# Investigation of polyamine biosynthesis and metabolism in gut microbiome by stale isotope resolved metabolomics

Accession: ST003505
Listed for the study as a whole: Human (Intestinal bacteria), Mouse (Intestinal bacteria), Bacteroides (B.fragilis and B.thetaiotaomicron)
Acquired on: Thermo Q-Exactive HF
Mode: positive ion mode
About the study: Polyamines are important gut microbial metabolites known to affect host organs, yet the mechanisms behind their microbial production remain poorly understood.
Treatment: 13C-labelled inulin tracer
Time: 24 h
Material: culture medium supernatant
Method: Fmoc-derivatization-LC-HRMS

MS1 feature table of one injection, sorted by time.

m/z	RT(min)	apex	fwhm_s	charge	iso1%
87.0809	2.60	9.2e5	13	-	-
101.0964	2.61	1.6e6	8	-	-
139.1115	2.61	1.5e6	26	-	-
127.1117	2.61	7.8e5	14	-	-
79.0548	2.62	2.1e6	5	-	-
129.1274	2.62	9.4e5	29	1	11
203.1387	2.62	5.8e5	8	-	-
81.0705	2.63	2.3e6	2	-	-
137.0595	2.63	6.9e5	25	-	-
127.1117	2.63	7.7e5	21	-	-
149.0447	2.63	6.2e5	4	-	-
130.1226	2.63	5.7e5	3	-	-
115.0948	2.65	8.6e5	10	-	-
136.0214	2.65	1.8e6	3	-	-
101.0964	2.67	1.7e6	5	-	-
115.1118	2.67	1.2e6	30	-	-
79.0548	2.69	1.9e6	2	-	-
81.0704	2.69	2.3e6	2	-	-
277.0671	2.69	5.5e5	7	1	13
130.1540	2.69	5.5e5	11	-	-
130.1226	2.70	5.5e5	4	-	-
135.1167	2.70	1.3e6	6	-	-
149.0447	2.71	6.3e5	4	-	-
91.0394	2.72	2.0e6	5	-	-
136.0214	2.72	1.9e6	9	-	-
190.0496	2.72	5.2e5	9	-	-
81.0704	2.73	2.3e6	1	-	-
128.9508	2.73	1.3e6	45	-	-
130.9663	2.73	6.7e5	15	-	-
149.0447	2.73	6.2e5	2	-	-
130.1226	2.74	5.6e5	4	-	-
175.1067	2.74	6.2e5	7	-	-
157.0962	2.74	5.4e5	7	-	-
123.0441	2.74	4.9e5	25	-	-
81.0704	2.75	2.2e6	2	-	-
87.0809	2.75	8.8e5	12	-	-
136.0756	2.75	6.5e5	3	-	-
262.1197	2.76	1.1e6	9	-	-
215.1387	2.77	2.8e6	10	-	-
130.0498	2.78	1.1e6	3	-	-
